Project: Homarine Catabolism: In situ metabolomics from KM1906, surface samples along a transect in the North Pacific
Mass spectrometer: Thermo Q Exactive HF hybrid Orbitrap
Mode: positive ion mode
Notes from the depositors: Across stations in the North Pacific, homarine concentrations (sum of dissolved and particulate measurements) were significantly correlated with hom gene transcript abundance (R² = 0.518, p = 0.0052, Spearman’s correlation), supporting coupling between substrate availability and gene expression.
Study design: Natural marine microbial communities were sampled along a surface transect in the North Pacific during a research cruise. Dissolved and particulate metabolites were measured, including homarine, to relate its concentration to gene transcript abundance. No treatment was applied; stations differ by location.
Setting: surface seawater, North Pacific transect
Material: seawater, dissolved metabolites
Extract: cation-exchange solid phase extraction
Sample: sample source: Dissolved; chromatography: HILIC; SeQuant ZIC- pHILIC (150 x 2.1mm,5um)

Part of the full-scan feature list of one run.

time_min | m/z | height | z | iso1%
17.77 | 517.861 | 3.0e4 | - | -
17.77 | 99.067 | 2.7e4 | - | -
17.77 | 624.728 | 2.7e4 | - | -
17.77 | 462.147 | 2.4e4 | - | -
17.77 | 579.780 | 2.1e4 | - | -
17.77 | 108.045 | 2.1e4 | - | -
17.77 | 808.632 | 2.0e4 | - | -
17.77 | 581.760 | 2.0e4 | - | -
17.77 | 178.123 | 1.9e4 | - | -
17.77 | 182.027 | 1.6e4 | - | -
17.77 | 119.086 | 1.6e4 | - | -
17.78 | 536.840 | 9.6e4 | - | -
17.78 | 776.739 | 8.9e4 | - | -
17.78 | 597.791 | 5.8e4 | - | -
17.78 | 793.766 | 5.5e4 | - | -
17.78 | 781.694 | 5.4e4 | - | -
17.78 | 798.721 | 5.3e4 | - | -
17.78 | 217.107 | 4.6e4 | - | -
17.78 | 803.677 | 4.1e4 | - | -
17.78 | 788.810 | 4.0e4 | - | -
17.78 | 341.862 | 3.9e4 | - | -
17.78 | 569.826 | 3.8e4 | - | -
17.78 | 516.863 | 3.2e4 | - | -
17.78 | 258.930 | 2.8e4 | - | -
17.78 | 366.911 | 2.3e4 | - | -
17.78 | 574.825 | 2.2e4 | - | -
17.78 | 105.070 | 1.7e4 | - | -
17.78 | 276.964 | 1.6e4 | - | -
17.80 | 502.786 | 8.6e4 | - | -
17.80 | 754.757 | 6.1e4 | - | -
17.80 | 298.959 | 4.7e4 | - | -
17.80 | 592.835 | 4.0e4 | - | -
17.80 | 123.055 | 3.8e4 | - | -
17.80 | 542.889 | 3.8e4 | - | -
17.80 | 759.712 | 2.8e4 | - | -
17.80 | 319.880 | 2.8e4 | - | -
17.80 | 521.818 | 2.7e4 | - | -
17.80 | 535.781 | 2.6e4 | - | -
17.80 | 536.165 | 2.6e4 | - | -
17.80 | 562.720 | 2.4e4 | - | -
17.80 | 302.990 | 2.3e4 | - | -
17.80 | 344.808 | 2.2e4 | - | -
17.80 | 227.257 | 2.0e4 | - | -
17.80 | 531.884 | 1.8e4 | - | -
17.80 | 495.848 | 1.6e4 | - | -
17.81 | 322.826 | 3.0e4 | - | -
17.81 | 522.816 | 2.4e4 | - | -
17.81 | 129.066 | 1.6e4 | - | -
17.81 | 104.107 | 1.6e4 | - | -
17.83 | 568.733 | 7.6e4 | - | -
17.83 | 278.862 | 6.2e4 | - | -
17.83 | 382.888 | 4.8e4 | - | -
17.83 | 602.746 | 4.0e4 | 1 | 44
17.83 | 187.126 | 3.1e4 | - | -
17.83 | 786.650 | 2.9e4 | - | -
17.83 | 110.060 | 2.3e4 | - | -
17.83 | 108.056 | 1.9e4 | - | -
17.83 | 423.914 | 1.8e4 | - | -
17.83 | 173.081 | 1.6e4 | - | -
17.84 | 93.041 | 1.9e4 | - | -
17.84 | 72.045 | 1.6e4 | - | -
17.86 | 562.809 | 2.7e4 | - | -
17.86 | 439.884 | 2.2e4 | - | -
17.86 | 261.143 | 2.1e4 | - | -
17.87 | 303.914 | 1.1e5 | - | -
17.87 | 347.878 | 7.8e4 | - | -
17.87 | 328.834 | 7.4e4 | - | -
17.87 | 480.817 | 2.8e4 | - | -
17.87 | 492.324 | 2.6e4 | - | -
17.89 | 362.847 | 9.3e4 | - | -
17.89 | 544.799 | 2.4e4 | - | -
17.89 | 425.855 | 2.1e4 | - | -
17.89 | 172.097 | 2.1e4 | - | -
17.89 | 149.117 | 2.0e4 | - | -
17.89 | 209.153 | 1.8e4 | - | -
17.90 | 640.786 | 2.7e4 | - | -
17.90 | 369.860 | 2.3e4 | - | -
17.90 | 363.844 | 2.3e4 | - | -
17.90 | 212.212 | 1.8e4 | - | -
17.92 | 101.035 | 1.9e4 | - | -
17.92 | 84.045 | 1.7e4 | - | -
17.94 | 100.051 | 1.7e4 | - | -
17.95 | 195.122 | 1.6e4 | - | -
18.01 | 147.113 | 2.0e4 | - | -
18.01 | 470.938 | 1.7e4 | - | -
18.01 | 266.915 | 1.6e4 | - | -
18.03 | 390.964 | 2.5e4 | - | -
18.04 | 124.041 | 2.1e4 | - | -
18.06 | 398.913 | 2.5e4 | - | -
18.06 | 362.928 | 2.3e4 | - | -
18.06 | 600.849 | 1.7e4 | - | -
18.08 | 102.055 | 1.8e4 | - | -
18.11 | 578.867 | 1.8e4 | - | -
18.15 | 280.899 | 1.8e4 | - | -
18.15 | 435.950 | 1.7e4 | - | -
18.15 | 211.169 | 1.6e4 | - | -
18.26 | 153.127 | 1.8e4 | - | -
18.29 | 522.872 | 1.9e4 | - | -
18.29 | 216.159 | 1.6e4 | - | -
18.31 | 354.925 | 1.1e5 | - | -
18.31 | 386.818 | 6.6e4 | - | -
18.31 | 475.893 | 2.2e4 | - | -
18.31 | 164.970 | 1.7e4 | - | -
18.33 | 359.881 | 8.4e4 | - | -
18.33 | 442.814 | 2.2e4 | - | -
18.33 | 420.832 | 2.1e4 | - | -
18.33 | 387.912 | 1.9e4 | - | -
18.34 | 408.800 | 2.4e4 | - | -
18.34 | 462.854 | 1.9e4 | - | -
18.36 | 195.122 | 1.6e4 | - | -
18.37 | 178.986 | 2.7e4 | - | -
18.37 | 106.972 | 1.7e4 | - | -
18.39 | 596.878 | 1.6e4 | - | -
18.40 | 395.919 | 4.0e4 | - | -
18.40 | 582.838 | 1.7e4 | - | -
18.42 | 95.086 | 5.5e4 | - | -
18.42 | 473.897 | 2.3e4 | - | -
18.42 | 303.914 | 1.7e4 | - | -
18.42 | 123.081 | 1.7e4 | - | -
18.42 | 300.844 | 1.7e4 | - | -
18.44 | 85.051 | 5.5e4 | - | -
18.44 | 120.056 | 5.1e4 | - | -
18.44 | 96.056 | 5.0e4 | - | -
18.44 | 137.057 | 4.8e4 | - | -
18.44 | 159.022 | 3.3e4 | - | -
18.44 | 106.065 | 2.0e4 | - | -
18.44 | 105.070 | 1.9e4 | - | -
18.44 | 72.045 | 1.7e4 | - | -
18.45 | 144.081 | 1.8e4 | - | -
18.47 | 135.067 | 1.6e4 | - | -
18.48 | 207.017 | 2.1e4 | - | -
18.50 | 383.876 | 2.0e4 | - | -
18.50 | 227.254 | 1.9e4 | - | -
18.50 | 364.866 | 1.6e4 | - | -
18.50 | 180.102 | 1.6e4 | - | -
18.51 | 213.077 | 2.1e4 | - | -
18.53 | 182.027 | 2.2e4 | - | -
18.54 | 393.957 | 1.7e4 | - | -
18.54 | 209.153 | 1.6e4 | - | -
18.56 | 506.852 | 1.8e4 | - | -
18.58 | 97.051 | 2.2e4 | - | -
18.58 | 157.086 | 1.6e4 | - | -
18.58 | 276.920 | 1.6e4 | - | -
18.61 | 175.119 | 6.6e4 | - | -
18.61 | 214.984 | 2.2e4 | - | -
18.61 | 381.880 | 1.9e4 | - | -
18.61 | 156.077 | 1.8e4 | - | -
18.61 | 600.849 | 1.7e4 | - | -
18.61 | 172.116 | 1.6e4 | - | -
18.62 | 404.858 | 2.2e4 | - | -
18.62 | 86.097 | 2.0e4 | - | -
18.62 | 213.279 | 1.8e4 | - | -
18.62 | 182.165 | 1.8e4 | - | -
18.62 | 216.159 | 1.7e4 | - | -
18.64 | 240.142 | 1.8e4 | - | -
18.65 | 440.906 | 2.3e4 | - | -
18.65 | 124.041 | 1.9e4 | - | -
18.65 | 124.040 | 1.8e4 | - | -
18.65 | 211.062 | 1.7e4 | - | -
18.65 | 323.910 | 1.7e4 | - | -
18.68 | 335.978 | 1.9e4 | - | -
18.70 | 173.081 | 1.7e4 | - | -
18.70 | 250.891 | 1.6e4 | - | -
18.72 | 312.040 | 1.8e4 | - | -
18.75 | 504.861 | 1.8e4 | - | -
18.75 | 154.086 | 1.6e4 | - | -
18.76 | 216.159 | 1.7e4 | - | -
18.78 | 211.062 | 1.6e4 | - | -
18.81 | 111.044 | 1.8e4 | - | -
18.82 | 195.088 | 1.7e4 | - | -
18.90 | 141.051 | 5.1e4 | - | -
18.90 | 381.880 | 2.0e4 | - | -
18.90 | 89.060 | 1.8e4 | - | -
18.90 | 178.123 | 1.7e4 | - | -
18.95 | 402.884 | 3.1e4 | - | -
18.95 | 111.044 | 1.6e4 | - | -
19.01 | 421.873 | 2.1e4 | - | -
19.03 | 136.076 | 1.7e4 | - | -
19.11 | 261.143 | 1.8e4 | - | -
19.12 | 124.043 | 1.7e4 | - | -
19.14 | 456.883 | 2.0e4 | - | -
19.23 | 300.928 | 2.2e4 | - | -
19.26 | 600.849 | 1.7e4 | - | -
19.26 | 340.268 | 1.6e4 | - | -
19.28 | 398.913 | 2.5e4 | - | -
19.29 | 124.040 | 1.8e4 | - | -
19.31 | 115.076 | 2.6e4 | - | -
19.31 | 97.051 | 2.3e4 | - | -
19.31 | 157.122 | 2.2e4 | - | -
19.31 | 99.044 | 1.7e4 | - | -
19.31 | 211.169 | 1.6e4 | - | -
19.32 | 121.101 | 2.1e4 | - | -
19.32 | 135.066 | 1.9e4 | - | -
19.32 | 294.972 | 1.7e4 | - | -
19.32 | 159.022 | 1.7e4 | - | -
19.36 | 108.045 | 1.8e4 | - | -
19.37 | 137.057 | 1.8e4 | - | -
19.40 | 276.920 | 1.9e4 | - | -
19.40 | 70.041 | 1.8e4 | - | -
19.40 | 86.097 | 1.7e4 | - | -
